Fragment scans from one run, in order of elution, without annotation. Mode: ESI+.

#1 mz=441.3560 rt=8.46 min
200.114 24
284.337 25
298.327 23
321.302 21
333.318 22
403.364 24
408.244 23
425.360 27
426.408 32
438.327 46
438.466 148
439.331 92
439.462 95
441.356 1000

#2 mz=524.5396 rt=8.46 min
239.238 68
253.218 30
254.249 23
255.240 31
270.249 21
284.303 42
286.312 22
298.282 19
311.303 21
436.457 31
521.375 46
522.385 25
522.526 758
524.541 1000

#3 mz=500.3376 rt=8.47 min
240.271 129
299.343 49
408.430 59
409.422 65
410.435 64
445.355 48
459.326 358
460.328 90
483.395 54
496.522 268
497.389 109
497.523 587
498.522 264
500.334 1000

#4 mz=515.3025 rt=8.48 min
233.045 331
234.048 39
283.267 573
284.270 113
285.273 12
515.302 1000

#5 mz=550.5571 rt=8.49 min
239.241 17
268.304 14
270.319 13
282.292 10
283.263 14
284.300 37
285.298 11
298.350 11
310.312 10
312.332 28
326.308 13
547.426 27
548.527 21
550.558 1000

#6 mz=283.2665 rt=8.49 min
245.228 266
247.168 91
263.121 175
281.752 71
283.269 1000

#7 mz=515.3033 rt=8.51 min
233.045 309
234.047 37
237.077 14
283.267 514
284.268 101
512.522 12
513.383 14
515.301 1000

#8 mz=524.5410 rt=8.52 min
211.215 19
239.238 22
253.218 22
254.253 14
267.269 21
270.318 20
272.264 28
284.295 28
298.281 32
436.457 34
521.380 47
522.382 25
522.528 533
524.542 1000

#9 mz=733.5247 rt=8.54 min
272.265 339
362.235 197
408.240 356
425.268 161
426.256 275
443.277 230
697.507 170
698.513 176
715.523 584
716.516 363
729.498 223
730.005 176
731.514 935
733.517 1000

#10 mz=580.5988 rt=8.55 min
296.332 24
297.344 10
312.326 87
313.337 22
314.342 16
499.425 9
555.326 10
576.424 9
577.419 40
577.589 20
578.411 22
578.586 455
580.600 1000

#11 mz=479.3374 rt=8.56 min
223.098 15
230.220 9
242.285 38
256.268 42
257.271 15
270.314 21
283.269 128
284.271 47
298.346 11
299.347 12
312.320 13
476.406 27
477.331 117
479.336 1000

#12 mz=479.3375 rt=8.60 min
152.150 26
242.286 141
243.288 26
254.248 21
256.272 64
270.320 108
283.274 54
284.290 52
285.294 34
403.353 52
417.378 28
476.383 36
477.345 124
479.337 1000

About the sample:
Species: Cyanobacteria
Mass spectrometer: microTOF LC
Preparation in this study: Crude extracts and 75% and 100% MeOH fractions after C8 chromatography; analysed by LC-MS on a microTOF LC instrument.
Sample: setting: freshwater; method: microTOF LC; material: culture extract
Data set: Freshwater Cyanobacteria Crudes and Fractions University of Hawaii at Manoa
